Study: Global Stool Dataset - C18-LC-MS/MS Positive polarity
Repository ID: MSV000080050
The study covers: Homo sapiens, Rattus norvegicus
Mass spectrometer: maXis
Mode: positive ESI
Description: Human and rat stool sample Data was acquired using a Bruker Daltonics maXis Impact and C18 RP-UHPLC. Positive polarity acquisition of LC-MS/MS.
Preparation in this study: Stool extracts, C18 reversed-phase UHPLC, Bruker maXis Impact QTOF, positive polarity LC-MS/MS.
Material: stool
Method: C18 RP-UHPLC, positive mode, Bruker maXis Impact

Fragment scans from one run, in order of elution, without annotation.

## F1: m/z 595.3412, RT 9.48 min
peak(595.339, 1000)
peak(593.262, 232)
peak(425.127, 55)
peak(314.145, 79)
peak(309.136, 61)
peak(308.126, 98)
peak(196.091, 52)
peak(177.108, 134)
peak(166.085, 84)
peak(147.120, 54)
peak(133.086, 100)
peak(124.080, 99)
peak(102.065, 147)
peak(45.911, 65)

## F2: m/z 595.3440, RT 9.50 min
peak(595.341, 1000)
peak(593.268, 132)
peak(525.280, 85)
peak(393.227, 112)
peak(345.166, 74)
peak(277.098, 78)
peak(251.072, 94)
peak(178.116, 94)
peak(177.111, 88)
peak(166.087, 129)
peak(146.096, 82)
peak(144.077, 108)
peak(133.088, 132)
peak(124.082, 102)

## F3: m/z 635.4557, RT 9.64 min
peak(635.447, 100)
peak(374.233, 57)
peak(373.229, 68)
peak(356.217, 269)
peak(355.216, 1000)
peak(354.188, 57)
peak(338.206, 204)
peak(337.205, 658)
peak(319.195, 165)
peak(261.099, 98)
peak(243.088, 94)
peak(177.113, 123)
peak(166.086, 52)
peak(133.085, 80)

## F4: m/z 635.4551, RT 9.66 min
peak(635.454, 83)
peak(373.219, 115)
peak(357.220, 86)
peak(356.221, 300)
peak(355.213, 1000)
peak(353.173, 88)
peak(338.208, 244)
peak(337.205, 806)
peak(319.190, 159)
peak(261.101, 80)
peak(243.089, 90)
peak(166.087, 74)
peak(144.074, 77)
peak(133.086, 70)

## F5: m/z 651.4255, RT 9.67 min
peak(355.177, 149)
peak(354.181, 225)
peak(353.178, 1000)
peak(351.181, 139)
peak(336.169, 220)
peak(335.165, 897)
peak(321.247, 118)
peak(259.059, 148)
peak(210.115, 145)
peak(190.120, 111)
peak(177.111, 267)
peak(166.091, 121)
peak(144.078, 202)
peak(124.074, 127)

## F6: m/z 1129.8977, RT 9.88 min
peak(361.301, 32)
peak(360.297, 217)
peak(359.295, 1000)
peak(342.286, 33)
peak(341.283, 128)
peak(323.273, 39)
peak(263.200, 27)
peak(223.169, 26)
peak(209.153, 25)
peak(195.137, 30)
peak(177.163, 26)
peak(169.121, 23)
peak(163.148, 25)
peak(149.132, 31)

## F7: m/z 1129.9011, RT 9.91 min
peak(361.300, 34)
peak(360.298, 269)
peak(359.296, 1000)
peak(342.287, 41)
peak(341.284, 155)
peak(323.273, 56)
peak(263.200, 32)
peak(249.185, 36)
peak(223.169, 34)
peak(209.153, 33)
peak(195.137, 37)
peak(177.164, 33)
peak(169.122, 30)
peak(149.132, 39)

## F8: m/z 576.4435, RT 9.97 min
peak(400.280, 63)
peak(399.283, 67)
peak(360.294, 39)
peak(359.292, 116)
peak(302.142, 89)
peak(301.139, 1000)
peak(249.178, 40)
peak(209.161, 41)
peak(205.083, 49)
peak(163.145, 33)
peak(149.131, 36)
peak(149.023, 190)
peak(135.116, 65)
peak(133.082, 54)

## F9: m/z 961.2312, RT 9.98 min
peak(773.529, 323)
peak(755.528, 293)
peak(550.346, 195)
peak(415.258, 128)
peak(400.285, 175)
peak(399.284, 629)
peak(360.292, 259)
peak(359.290, 1000)
peak(341.285, 346)
peak(323.278, 143)
peak(249.176, 184)
peak(173.084, 124)
peak(155.072, 127)
peak(149.132, 155)

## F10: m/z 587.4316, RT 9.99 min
peak(465.221, 40)
peak(464.215, 148)
peak(399.294, 66)
peak(304.178, 40)
peak(303.170, 271)
peak(301.150, 101)
peak(300.140, 208)
peak(299.137, 1000)
peak(181.102, 56)
peak(180.102, 402)
peak(146.096, 40)
peak(144.073, 40)
peak(133.085, 61)
peak(124.077, 65)

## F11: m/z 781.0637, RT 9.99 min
peak(772.508, 286)
peak(771.500, 395)
peak(431.226, 666)
peak(414.215, 311)
peak(413.213, 691)
peak(400.293, 329)
peak(399.292, 220)
peak(359.294, 1000)
peak(357.278, 234)
peak(277.212, 204)
peak(257.233, 224)
peak(242.202, 214)
peak(195.135, 216)
peak(133.085, 262)

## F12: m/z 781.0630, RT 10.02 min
peak(771.514, 450)
peak(431.224, 251)
peak(414.222, 302)
peak(413.212, 272)
peak(409.275, 248)
peak(401.291, 294)
peak(400.293, 491)
peak(399.283, 350)
peak(360.296, 419)
peak(359.291, 1000)
peak(212.055, 183)
peak(205.162, 194)
peak(133.088, 190)
peak(102.067, 336)

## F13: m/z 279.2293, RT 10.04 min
peak(150.025, 109)
peak(149.022, 1000)
peak(121.027, 107)
peak(113.965, 23)

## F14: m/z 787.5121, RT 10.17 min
peak(787.515, 748)
peak(451.263, 97)
peak(450.254, 309)
peak(449.254, 1000)
peak(447.218, 105)
peak(432.249, 179)
peak(431.242, 601)
peak(414.267, 117)
peak(414.238, 99)
peak(413.229, 401)
peak(397.267, 327)
peak(357.271, 108)
peak(306.273, 98)
peak(133.081, 115)

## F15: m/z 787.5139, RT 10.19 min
peak(787.513, 733)
peak(450.257, 358)
peak(449.252, 1000)
peak(447.224, 173)
peak(432.246, 142)
peak(431.248, 468)
peak(415.167, 121)
peak(414.236, 138)
peak(413.233, 315)
peak(406.246, 107)
peak(397.267, 113)
peak(378.201, 171)
peak(188.103, 105)
peak(177.110, 194)

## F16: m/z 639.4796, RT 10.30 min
peak(639.478, 203)
peak(376.243, 141)
peak(375.237, 286)
peak(359.230, 78)
peak(358.231, 225)
peak(357.226, 1000)
peak(343.209, 79)
peak(341.198, 69)
peak(340.222, 153)
peak(339.215, 975)
peak(337.195, 66)
peak(322.213, 58)
peak(321.205, 225)
peak(177.110, 102)

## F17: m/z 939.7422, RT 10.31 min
peak(642.491, 27)
peak(641.482, 85)
peak(640.483, 322)
peak(639.480, 1000)
peak(637.462, 21)
peak(376.241, 61)
peak(375.236, 142)
peak(359.232, 21)
peak(358.227, 52)
peak(357.226, 346)
peak(340.218, 45)
peak(339.215, 194)

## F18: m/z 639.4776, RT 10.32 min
peak(639.480, 272)
peak(376.241, 81)
peak(375.237, 407)
peak(358.230, 229)
peak(357.226, 1000)
peak(341.217, 67)
peak(340.220, 240)
peak(339.215, 827)
peak(321.206, 170)
peak(177.109, 94)
peak(166.088, 97)
peak(144.076, 101)
peak(133.085, 91)
peak(124.080, 69)

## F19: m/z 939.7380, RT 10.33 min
peak(641.480, 96)
peak(640.481, 376)
peak(639.479, 1000)
peak(376.240, 36)
peak(375.236, 173)
peak(359.236, 25)
peak(358.229, 82)
peak(357.227, 415)
peak(340.218, 40)
peak(339.215, 155)

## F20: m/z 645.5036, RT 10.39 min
peak(347.276, 227)
peak(347.247, 160)
peak(346.270, 945)
peak(345.236, 1000)
peak(345.194, 119)
peak(343.221, 146)
peak(265.142, 90)
peak(199.092, 96)
peak(177.111, 257)
peak(166.091, 166)
peak(146.091, 89)
peak(144.077, 116)
peak(133.083, 143)
peak(102.070, 112)

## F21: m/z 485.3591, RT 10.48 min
peak(485.355, 1000)
peak(483.297, 96)
peak(482.370, 91)
peak(424.368, 82)
peak(356.209, 73)
peak(289.239, 74)
peak(189.165, 73)
peak(175.981, 70)
peak(167.086, 71)
peak(166.106, 82)
peak(152.058, 75)
peak(149.135, 219)
peak(144.074, 74)
peak(107.083, 101)

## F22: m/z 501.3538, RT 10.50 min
peak(501.355, 1000)
peak(499.360, 155)
peak(484.282, 417)
peak(483.245, 165)
peak(467.280, 245)
peak(466.274, 646)
peak(397.178, 206)
peak(329.133, 175)
peak(262.163, 231)
peak(246.159, 151)
peak(205.096, 227)
peak(171.114, 713)
peak(131.090, 165)
peak(102.071, 159)

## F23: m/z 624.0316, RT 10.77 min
peak(622.030, 1000)
peak(558.020, 40)
peak(541.013, 25)
peak(540.008, 172)
peak(477.986, 89)
peak(475.991, 42)
peak(455.990, 31)
peak(415.973, 37)
peak(413.980, 39)
peak(393.968, 45)
peak(333.952, 21)
peak(269.938, 25)
peak(165.091, 21)
peak(133.086, 21)

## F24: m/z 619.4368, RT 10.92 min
peak(558.013, 383)
peak(541.006, 165)
peak(540.006, 1000)
peak(477.987, 449)
peak(475.993, 231)
peak(455.980, 152)
peak(415.968, 150)
peak(413.980, 165)
peak(393.972, 195)
peak(353.959, 114)
peak(351.967, 122)
peak(290.932, 114)
peak(289.949, 147)
peak(133.086, 147)

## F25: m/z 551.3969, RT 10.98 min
peak(375.255, 176)
peak(374.759, 306)
peak(374.255, 1000)
peak(338.206, 162)
peak(337.202, 461)
peak(320.199, 211)
peak(319.201, 310)
peak(263.240, 144)
peak(243.142, 258)
peak(206.123, 278)
peak(199.120, 212)
peak(197.119, 380)
peak(149.009, 149)
peak(131.002, 266)

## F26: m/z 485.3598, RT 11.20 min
peak(485.362, 1000)
peak(483.327, 128)
peak(467.226, 94)
peak(439.286, 141)
peak(429.357, 86)
peak(354.153, 95)
peak(329.212, 86)
peak(322.280, 111)
peak(188.108, 126)
peak(182.120, 116)
peak(182.080, 89)
peak(152.102, 101)
peak(140.067, 89)
peak(133.087, 89)

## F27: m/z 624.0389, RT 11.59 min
peak(624.032, 27)
peak(622.124, 47)
peak(622.029, 1000)
peak(558.014, 64)
peak(540.006, 149)
peak(477.989, 47)
peak(475.988, 50)
peak(457.977, 21)
peak(455.983, 28)
peak(393.974, 35)
peak(353.957, 21)
peak(331.949, 27)
peak(144.074, 26)

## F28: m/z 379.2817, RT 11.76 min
peak(379.278, 1000)
peak(357.240, 106)
peak(357.215, 137)
peak(341.188, 93)
peak(340.234, 93)
peak(339.216, 193)
peak(263.106, 150)
peak(202.845, 103)
peak(167.022, 93)
peak(161.024, 93)
peak(153.000, 110)
peak(149.012, 101)
peak(134.905, 110)
peak(94.868, 94)

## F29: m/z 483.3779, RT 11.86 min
peak(483.382, 1000)
peak(481.337, 125)
peak(454.378, 99)
peak(453.373, 105)
peak(336.177, 90)
peak(289.932, 85)
peak(287.241, 103)
peak(205.205, 101)
peak(190.089, 90)
peak(167.117, 104)
peak(161.065, 104)
peak(150.089, 93)
peak(149.026, 86)
peak(140.073, 93)

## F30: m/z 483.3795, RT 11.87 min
peak(483.378, 1000)
peak(481.358, 108)
peak(453.388, 322)
peak(451.341, 99)
peak(353.659, 110)
peak(321.278, 153)
peak(255.073, 119)
peak(219.138, 101)
peak(210.109, 98)
peak(189.003, 105)
peak(167.002, 163)
peak(140.066, 101)
peak(125.001, 98)
peak(62.035, 102)

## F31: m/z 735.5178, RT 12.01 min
peak(735.524, 1000)
peak(733.428, 147)
peak(556.034, 141)
peak(449.725, 149)
peak(418.007, 149)
peak(366.799, 149)
peak(355.253, 147)
peak(350.240, 145)
peak(232.125, 138)
peak(223.117, 136)
peak(177.113, 166)
peak(166.094, 143)
peak(133.084, 436)
peak(123.039, 136)

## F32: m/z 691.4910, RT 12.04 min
peak(691.498, 1000)
peak(348.994, 85)
peak(301.150, 82)
peak(243.751, 85)
peak(243.131, 88)
peak(220.122, 85)
peak(210.108, 85)
peak(206.779, 95)
peak(184.070, 100)
peak(164.099, 95)
peak(146.095, 167)
peak(144.081, 141)
peak(133.086, 157)
peak(111.071, 97)

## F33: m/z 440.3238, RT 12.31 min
peak(440.324, 1000)
peak(438.493, 242)
peak(317.158, 99)
peak(305.276, 167)
peak(214.065, 106)
peak(211.077, 133)
peak(209.089, 94)
peak(206.030, 102)
peak(200.035, 95)
peak(163.155, 117)
peak(160.055, 170)
peak(158.034, 410)
peak(155.102, 95)
peak(140.067, 269)

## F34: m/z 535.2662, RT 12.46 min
peak(535.266, 1000)
peak(508.281, 40)
peak(507.272, 130)
peak(462.237, 42)
peak(461.228, 36)
peak(448.215, 56)
peak(447.270, 37)
peak(447.218, 119)
peak(435.238, 44)
peak(433.213, 70)
peak(419.216, 37)
peak(335.028, 38)
peak(140.072, 38)
peak(133.087, 41)

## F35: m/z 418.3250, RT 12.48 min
peak(284.883, 59)
peak(191.105, 266)
peak(178.095, 59)
peak(177.088, 514)
peak(164.074, 78)
peak(163.074, 244)
peak(151.075, 65)
peak(150.069, 70)
peak(149.096, 88)
peak(138.066, 77)
peak(137.058, 1000)
peak(131.083, 59)
peak(109.104, 69)
peak(109.062, 55)

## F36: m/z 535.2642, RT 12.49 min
peak(535.263, 1000)
peak(533.419, 48)
peak(517.257, 42)
peak(508.280, 71)
peak(507.273, 137)
peak(461.228, 79)
peak(448.215, 64)
peak(447.213, 77)
peak(436.241, 79)
peak(435.249, 63)
peak(434.244, 41)
peak(316.188, 42)
peak(221.136, 51)
peak(133.088, 51)

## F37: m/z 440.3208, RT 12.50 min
peak(440.320, 1000)
peak(383.122, 109)
peak(298.038, 111)
peak(280.973, 114)
peak(252.074, 129)
peak(227.180, 109)
peak(184.884, 109)
peak(172.988, 106)
peak(165.135, 106)
peak(158.033, 260)
peak(133.103, 139)
peak(121.071, 114)
peak(96.078, 104)
peak(58.076, 134)

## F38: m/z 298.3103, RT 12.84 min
peak(298.313, 1000)
peak(247.237, 93)
peak(228.924, 99)
peak(227.174, 90)
peak(217.892, 109)
peak(215.891, 93)
peak(211.148, 99)
peak(210.885, 93)
peak(183.126, 99)
peak(153.028, 93)
peak(149.128, 91)
peak(144.141, 156)
peak(102.087, 114)
peak(93.073, 107)

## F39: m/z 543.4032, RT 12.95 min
peak(540.633, 940)
peak(505.305, 714)
peak(438.195, 714)
peak(393.242, 726)
peak(353.054, 750)
peak(343.211, 1000)
peak(280.929, 690)
peak(277.972, 738)
peak(187.027, 726)
peak(184.068, 714)
peak(166.086, 786)
peak(144.072, 786)
peak(137.045, 714)
peak(85.024, 869)

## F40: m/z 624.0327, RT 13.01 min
peak(624.035, 38)
peak(622.028, 1000)
peak(558.011, 65)
peak(540.003, 139)
peak(478.987, 21)
peak(477.987, 62)
peak(475.989, 36)
peak(455.986, 31)
peak(415.960, 23)
peak(413.975, 50)
peak(393.969, 72)
peak(329.962, 21)
peak(232.125, 27)
peak(166.091, 37)

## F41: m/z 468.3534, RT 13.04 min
peak(468.356, 1000)
peak(466.442, 102)
peak(306.277, 142)
peak(305.278, 132)
peak(298.710, 82)
peak(286.016, 81)
peak(274.091, 78)
peak(225.054, 82)
peak(219.126, 84)
peak(189.098, 84)
peak(187.002, 92)
peak(186.064, 170)
peak(185.990, 89)
peak(165.094, 87)

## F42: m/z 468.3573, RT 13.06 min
peak(468.356, 1000)
peak(466.533, 107)
peak(442.826, 107)
peak(329.931, 103)
peak(306.289, 135)
peak(305.277, 125)
peak(301.185, 125)
peak(227.062, 100)
peak(223.022, 100)
peak(189.164, 100)
peak(186.066, 604)
peak(178.108, 103)
peak(172.112, 170)
peak(155.092, 132)

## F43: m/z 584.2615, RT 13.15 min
peak(584.259, 40)
peak(301.150, 67)
peak(300.141, 207)
peak(299.138, 1000)
peak(297.122, 76)
peak(287.134, 45)
peak(286.130, 200)
peak(271.143, 35)
peak(271.105, 36)
peak(269.105, 28)
peak(227.117, 48)

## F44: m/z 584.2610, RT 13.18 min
peak(584.256, 57)
peak(511.232, 21)
peak(301.145, 61)
peak(300.142, 242)
peak(299.138, 1000)
peak(297.121, 76)
peak(287.133, 44)
peak(286.130, 222)
peak(271.140, 46)
peak(271.106, 29)
peak(269.102, 36)
peak(255.143, 21)
peak(227.115, 43)
peak(211.089, 35)

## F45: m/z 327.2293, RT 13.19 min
peak(327.226, 1000)
peak(325.209, 198)
peak(285.278, 182)
peak(269.154, 116)
peak(257.265, 116)
peak(256.263, 260)
peak(228.102, 144)
peak(220.093, 114)
peak(201.183, 177)
peak(201.119, 121)
peak(163.154, 111)
peak(137.133, 107)
peak(124.082, 185)
peak(123.114, 141)

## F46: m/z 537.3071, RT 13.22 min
peak(537.310, 1000)
peak(535.397, 155)
peak(535.316, 177)
peak(450.116, 136)
peak(447.188, 163)
peak(380.274, 136)
peak(378.211, 136)
peak(371.165, 194)
peak(357.121, 152)
peak(341.140, 217)
peak(209.052, 136)
peak(207.071, 144)
peak(205.874, 194)
peak(138.094, 146)

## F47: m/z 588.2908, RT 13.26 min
peak(588.290, 34)
peak(586.279, 25)
peak(303.159, 23)
peak(302.157, 246)
peak(301.154, 1000)
peak(300.141, 77)
peak(299.138, 241)
peak(289.148, 48)
peak(288.146, 226)
peak(286.131, 45)
peak(273.159, 20)
peak(273.123, 34)

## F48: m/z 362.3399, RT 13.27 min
peak(362.340, 1000)
peak(325.206, 90)
peak(299.197, 88)
peak(254.150, 94)
peak(210.192, 110)
peak(188.929, 110)
peak(184.890, 110)
peak(168.141, 94)
peak(166.126, 184)
peak(163.082, 90)
peak(138.089, 87)
peak(135.122, 93)
peak(123.114, 171)
peak(109.101, 88)

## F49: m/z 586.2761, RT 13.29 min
peak(586.278, 20)
peak(464.218, 23)
peak(302.155, 193)
peak(301.153, 1000)
peak(300.141, 77)
peak(299.138, 387)
peak(289.150, 36)
peak(288.146, 218)
peak(286.131, 77)
peak(273.158, 57)
peak(273.122, 37)
peak(259.141, 22)

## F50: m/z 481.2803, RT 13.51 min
peak(481.280, 1000)
peak(479.457, 70)
peak(479.299, 80)
peak(442.318, 78)
peak(426.201, 67)
peak(389.272, 77)
peak(349.175, 68)
peak(326.271, 67)
peak(296.288, 67)
peak(274.927, 79)
peak(241.135, 88)
peak(197.068, 75)
peak(184.080, 99)
peak(154.985, 83)

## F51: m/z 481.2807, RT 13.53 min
peak(481.285, 1000)
peak(464.242, 88)
peak(460.059, 87)
peak(393.102, 110)
peak(389.665, 135)
peak(343.291, 91)
peak(331.038, 95)
peak(322.027, 102)
peak(318.111, 94)
peak(232.133, 92)
peak(223.050, 92)
peak(211.126, 101)
peak(186.999, 155)
peak(174.014, 87)

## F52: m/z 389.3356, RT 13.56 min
peak(389.339, 267)
peak(345.304, 78)
peak(333.157, 81)
peak(330.308, 68)
peak(328.245, 87)
peak(243.046, 73)
peak(233.908, 74)
peak(173.134, 75)
peak(168.143, 69)
peak(150.028, 84)
peak(149.022, 1000)
peak(136.108, 73)
peak(123.116, 74)
peak(119.087, 78)

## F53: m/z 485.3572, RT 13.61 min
peak(485.356, 1000)
peak(483.375, 63)
peak(389.947, 68)
peak(375.201, 68)
peak(371.280, 86)
peak(285.819, 66)
peak(251.239, 63)
peak(236.096, 62)
peak(211.045, 71)
peak(205.047, 68)
peak(174.991, 63)
peak(173.016, 65)
peak(157.061, 65)
peak(136.925, 74)

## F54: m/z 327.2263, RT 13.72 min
peak(327.227, 1000)
peak(263.896, 173)
peak(256.259, 107)
peak(245.201, 98)
peak(243.881, 104)
peak(238.896, 86)
peak(230.873, 76)
peak(228.967, 71)
peak(228.887, 95)
peak(215.887, 107)
peak(213.875, 101)
peak(186.215, 86)
peak(136.932, 67)
peak(126.970, 67)

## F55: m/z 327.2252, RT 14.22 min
peak(327.225, 1000)
peak(325.212, 157)
peak(261.889, 101)
peak(243.881, 85)
peak(235.889, 87)
peak(230.859, 98)
peak(230.133, 83)
peak(228.890, 104)
peak(217.880, 77)
peak(215.886, 91)
peak(212.868, 85)
peak(211.873, 85)
peak(202.868, 85)
peak(186.214, 84)

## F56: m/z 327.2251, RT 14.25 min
peak(327.225, 1000)
peak(325.208, 87)
peak(261.895, 69)
peak(243.880, 74)
peak(238.874, 101)
peak(233.897, 116)
peak(230.865, 106)
peak(220.868, 92)
peak(212.875, 96)
peak(210.878, 135)
peak(196.869, 64)
peak(192.868, 106)
peak(124.085, 66)
peak(100.954, 106)

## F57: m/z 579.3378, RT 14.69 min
peak(579.333, 1000)
peak(489.784, 114)
peak(469.180, 125)
peak(415.073, 110)
peak(369.237, 114)
peak(361.295, 110)
peak(351.244, 117)
peak(351.211, 151)
peak(327.217, 105)
peak(297.125, 101)
peak(190.901, 112)
peak(162.054, 105)
peak(158.961, 134)
peak(88.069, 134)

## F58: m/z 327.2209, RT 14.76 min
peak(327.219, 1000)
peak(325.202, 245)
peak(261.888, 154)
peak(240.867, 203)
peak(233.889, 141)
peak(220.865, 397)
peak(217.875, 133)
peak(212.876, 139)
peak(210.879, 148)
peak(194.861, 158)
peak(192.865, 212)
peak(158.955, 201)
peak(117.957, 149)
peak(115.959, 145)

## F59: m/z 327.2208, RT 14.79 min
peak(327.220, 1000)
peak(325.202, 246)
peak(263.888, 169)
peak(262.891, 141)
peak(261.883, 147)
peak(238.874, 197)
peak(233.895, 174)
peak(232.854, 138)
peak(230.861, 135)
peak(228.884, 163)
peak(216.885, 143)
peak(215.884, 197)
peak(192.871, 242)
peak(158.962, 180)

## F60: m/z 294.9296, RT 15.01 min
peak(249.961, 118)
peak(247.963, 315)
peak(232.949, 98)
peak(231.946, 104)
peak(229.947, 202)
peak(211.940, 130)
peak(196.082, 120)
peak(135.966, 115)
peak(133.969, 192)
peak(121.947, 102)
peak(119.954, 250)
peak(117.956, 1000)
peak(116.968, 192)
peak(115.960, 715)

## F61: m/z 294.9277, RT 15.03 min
peak(270.978, 102)
peak(263.143, 108)
peak(247.951, 139)
peak(229.954, 429)
peak(213.931, 128)
peak(211.940, 117)
peak(207.127, 97)
peak(158.958, 146)
peak(158.069, 96)
peak(133.971, 159)
peak(126.962, 127)
peak(119.952, 109)
peak(117.955, 1000)
peak(115.961, 769)

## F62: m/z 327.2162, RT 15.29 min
peak(327.215, 1000)
peak(325.200, 339)
peak(261.892, 304)
peak(243.878, 172)
peak(236.885, 133)
peak(235.882, 120)
peak(233.889, 193)
peak(220.859, 158)
peak(215.879, 263)
peak(212.872, 123)
peak(210.876, 113)
peak(194.860, 130)
peak(192.870, 114)
peak(115.961, 129)

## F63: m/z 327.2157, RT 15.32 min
peak(327.217, 1000)
peak(325.199, 118)
peak(245.876, 108)
peak(238.868, 128)
peak(233.890, 237)
peak(228.886, 95)
peak(217.872, 93)
peak(212.868, 101)
peak(210.876, 117)
peak(192.864, 183)
peak(156.976, 129)
peak(117.956, 159)
peak(116.967, 107)
peak(115.958, 131)

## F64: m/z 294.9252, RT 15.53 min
peak(267.173, 89)
peak(229.943, 311)
peak(213.931, 101)
peak(211.931, 98)
peak(158.954, 92)
peak(136.957, 89)
peak(133.968, 137)
peak(128.964, 87)
peak(119.951, 152)
peak(119.078, 89)
peak(118.958, 98)
peak(117.954, 857)
peak(116.962, 191)
peak(115.958, 1000)

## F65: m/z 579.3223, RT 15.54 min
peak(579.327, 1000)
peak(577.314, 104)
peak(417.204, 99)
peak(415.132, 90)
peak(413.272, 97)
peak(375.223, 90)
peak(342.059, 88)
peak(283.106, 105)
peak(243.070, 101)
peak(223.080, 86)
peak(173.004, 96)
peak(170.963, 94)
peak(158.949, 102)
peak(59.019, 96)

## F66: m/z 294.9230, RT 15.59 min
peak(247.954, 224)
peak(229.948, 172)
peak(227.118, 145)
peak(211.934, 249)
peak(170.078, 129)
peak(158.958, 292)
peak(147.072, 127)
peak(133.966, 156)
peak(119.948, 204)
peak(118.954, 151)
peak(117.955, 1000)
peak(116.963, 140)
peak(115.958, 839)
peak(100.953, 149)

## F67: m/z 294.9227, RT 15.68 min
peak(249.959, 97)
peak(247.959, 169)
peak(233.201, 80)
peak(229.944, 161)
peak(211.935, 227)
peak(211.108, 83)
peak(164.988, 85)
peak(161.011, 85)
peak(142.010, 79)
peak(133.967, 125)
peak(119.947, 134)
peak(118.960, 101)
peak(117.954, 683)
peak(115.957, 1000)

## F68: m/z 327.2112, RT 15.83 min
peak(327.211, 1000)
peak(325.189, 312)
peak(251.899, 250)
peak(245.868, 202)
peak(238.865, 214)
peak(235.884, 244)
peak(234.890, 333)
peak(233.887, 376)
peak(217.871, 208)
peak(216.880, 240)
peak(215.879, 250)
peak(213.008, 193)
peak(210.869, 244)
peak(115.957, 355)

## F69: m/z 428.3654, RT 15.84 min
peak(428.364, 1000)
peak(426.357, 93)
peak(414.354, 81)
peak(389.116, 88)
peak(385.170, 79)
peak(371.235, 99)
peak(336.134, 82)
peak(325.656, 91)
peak(203.016, 97)
peak(199.879, 100)
peak(172.979, 79)
peak(172.005, 84)
peak(158.957, 85)
peak(157.021, 99)

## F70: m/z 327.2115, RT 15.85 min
peak(327.211, 1000)
peak(325.196, 173)
peak(251.894, 109)
peak(243.869, 169)
peak(233.887, 215)
peak(230.851, 313)
peak(228.887, 118)
peak(220.863, 133)
peak(215.877, 114)
peak(202.851, 106)
peak(194.852, 152)
peak(192.860, 119)
peak(186.214, 145)
peak(115.956, 106)

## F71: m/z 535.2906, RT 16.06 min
peak(535.290, 1000)
peak(489.768, 177)
peak(426.775, 171)
peak(408.762, 136)
peak(382.801, 146)
peak(381.762, 165)
peak(318.771, 250)
peak(309.805, 140)
peak(306.786, 134)
peak(279.971, 144)
peak(225.119, 136)
peak(198.994, 136)
peak(140.067, 163)
peak(119.005, 136)

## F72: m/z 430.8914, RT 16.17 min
peak(428.223, 116)
peak(294.928, 154)
peak(267.032, 93)
peak(228.942, 92)
peak(227.030, 87)
peak(226.937, 542)
peak(184.880, 254)
peak(169.039, 80)
peak(158.956, 1000)
peak(158.922, 116)
peak(149.043, 105)
peak(140.963, 96)
peak(126.969, 94)
peak(90.971, 115)

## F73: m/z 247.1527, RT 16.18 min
peak(190.091, 37)
peak(189.104, 48)
peak(166.105, 54)
peak(165.105, 137)
peak(149.081, 42)
peak(148.079, 408)
peak(125.082, 80)
peak(124.080, 1000)
peak(120.912, 24)
peak(107.054, 74)

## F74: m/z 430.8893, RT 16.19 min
peak(429.303, 99)
peak(366.125, 109)
peak(321.080, 87)
peak(294.921, 131)
peak(282.181, 127)
peak(252.874, 105)
peak(228.012, 138)
peak(226.939, 718)
peak(226.048, 128)
peak(192.063, 101)
peak(184.878, 163)
peak(160.966, 94)
peak(158.955, 1000)
peak(90.971, 178)

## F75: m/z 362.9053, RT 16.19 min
peak(361.317, 71)
peak(361.163, 84)
peak(361.123, 68)
peak(361.076, 76)
peak(276.002, 82)
peak(255.202, 71)
peak(226.940, 257)
peak(163.134, 76)
peak(158.955, 1000)
peak(147.105, 68)
peak(137.086, 84)
peak(116.042, 72)
peak(97.880, 68)
peak(90.972, 125)

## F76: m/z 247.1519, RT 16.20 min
peak(189.102, 35)
peak(188.114, 21)
peak(165.103, 126)
peak(149.078, 66)
peak(148.078, 272)
peak(125.081, 83)
peak(124.080, 1000)
peak(107.053, 121)

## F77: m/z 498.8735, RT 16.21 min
peak(497.154, 90)
peak(370.143, 76)
peak(333.949, 81)
peak(257.219, 93)
peak(252.864, 116)
peak(240.900, 77)
peak(226.939, 533)
peak(185.879, 77)
peak(184.877, 126)
peak(166.081, 76)
peak(159.957, 138)
peak(158.989, 88)
peak(158.953, 1000)
peak(90.970, 127)

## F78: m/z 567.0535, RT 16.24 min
peak(564.514, 338)
peak(533.780, 263)
peak(528.668, 302)
peak(331.166, 267)
peak(294.926, 261)
peak(254.137, 429)
peak(226.949, 1000)
peak(222.135, 254)
peak(221.133, 358)
peak(210.112, 448)
peak(166.087, 377)
peak(158.961, 530)
peak(144.073, 588)
peak(133.082, 479)

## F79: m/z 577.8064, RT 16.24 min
peak(569.300, 229)
peak(563.907, 197)
peak(254.141, 202)
peak(232.125, 385)
peak(221.130, 263)
peak(210.113, 372)
peak(206.767, 165)
peak(199.089, 176)
peak(188.100, 438)
peak(177.108, 715)
peak(166.087, 1000)
peak(146.093, 170)
peak(144.074, 667)
peak(133.083, 708)

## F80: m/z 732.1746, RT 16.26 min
peak(732.175, 727)
peak(705.400, 202)
peak(678.180, 242)
peak(254.141, 198)
peak(232.133, 479)
peak(221.140, 255)
peak(210.119, 554)
peak(188.104, 1000)
peak(177.113, 517)
peak(166.092, 482)
peak(144.079, 719)
peak(133.088, 942)
peak(124.082, 202)
peak(117.092, 198)

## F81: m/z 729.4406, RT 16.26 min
peak(704.991, 301)
peak(704.601, 285)
peak(276.154, 363)
peak(235.793, 213)
peak(232.130, 559)
peak(221.141, 232)
peak(210.119, 626)
peak(188.105, 786)
peak(178.116, 250)
peak(177.115, 735)
peak(166.092, 668)
peak(146.093, 249)
peak(144.079, 605)
peak(133.087, 1000)

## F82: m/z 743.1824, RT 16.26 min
peak(714.025, 355)
peak(331.173, 421)
peak(254.142, 458)
peak(243.129, 330)
peak(232.131, 594)
peak(221.135, 374)
peak(210.118, 392)
peak(188.107, 687)
peak(177.114, 1000)
peak(175.097, 357)
peak(166.094, 707)
peak(145.082, 318)
peak(144.077, 542)
peak(133.087, 976)

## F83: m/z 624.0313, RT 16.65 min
peak(624.035, 22)
peak(622.031, 1000)
peak(558.014, 47)
peak(540.006, 142)
peak(477.987, 62)
peak(475.994, 48)
peak(457.987, 21)
peak(455.986, 33)
peak(415.972, 21)
peak(413.976, 22)
peak(393.971, 23)
peak(331.953, 36)

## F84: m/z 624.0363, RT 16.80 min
peak(622.029, 1000)
peak(558.016, 45)
peak(541.014, 30)
peak(540.004, 169)
peak(477.987, 76)
peak(475.994, 43)
peak(455.984, 30)
peak(415.971, 28)
peak(413.976, 28)
peak(393.967, 67)
peak(351.962, 25)
peak(331.950, 28)

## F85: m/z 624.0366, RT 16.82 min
peak(624.034, 32)
peak(622.029, 1000)
peak(558.013, 38)
peak(541.003, 24)
peak(540.004, 166)
peak(477.987, 61)
peak(475.995, 29)
peak(455.984, 40)
peak(415.973, 38)
peak(393.969, 51)
peak(331.951, 22)

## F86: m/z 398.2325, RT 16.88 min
peak(375.958, 185)
peak(351.185, 263)
peak(331.952, 343)
peak(285.949, 205)
peak(256.884, 414)
peak(247.934, 293)
peak(246.974, 209)
peak(238.871, 243)
peak(223.996, 185)
peak(222.898, 221)
peak(210.876, 189)
peak(159.970, 239)
peak(117.959, 249)
peak(115.958, 1000)

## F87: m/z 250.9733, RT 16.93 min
peak(248.883, 87)
peak(221.895, 87)
peak(201.097, 92)
peak(186.932, 98)
peak(158.920, 115)
peak(151.967, 92)
peak(149.933, 86)
peak(146.995, 90)
peak(142.941, 94)
peak(133.968, 336)
peak(132.923, 91)
peak(115.959, 1000)
peak(113.962, 96)
peak(99.991, 114)

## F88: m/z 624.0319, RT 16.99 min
peak(624.035, 33)
peak(622.124, 22)
peak(622.030, 1000)
peak(558.015, 52)
peak(541.005, 26)
peak(540.006, 143)
peak(477.989, 81)
peak(475.995, 31)
peak(455.985, 33)
peak(415.971, 38)
peak(413.979, 30)
peak(393.971, 36)
peak(351.956, 21)
peak(331.953, 23)

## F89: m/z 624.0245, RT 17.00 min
peak(624.026, 40)
peak(622.022, 1000)
peak(558.013, 57)
peak(541.003, 25)
peak(540.003, 181)
peak(477.984, 53)
peak(475.990, 63)
peak(455.983, 37)
peak(415.968, 35)
peak(413.972, 25)
peak(393.968, 43)
peak(351.956, 26)
peak(290.926, 20)
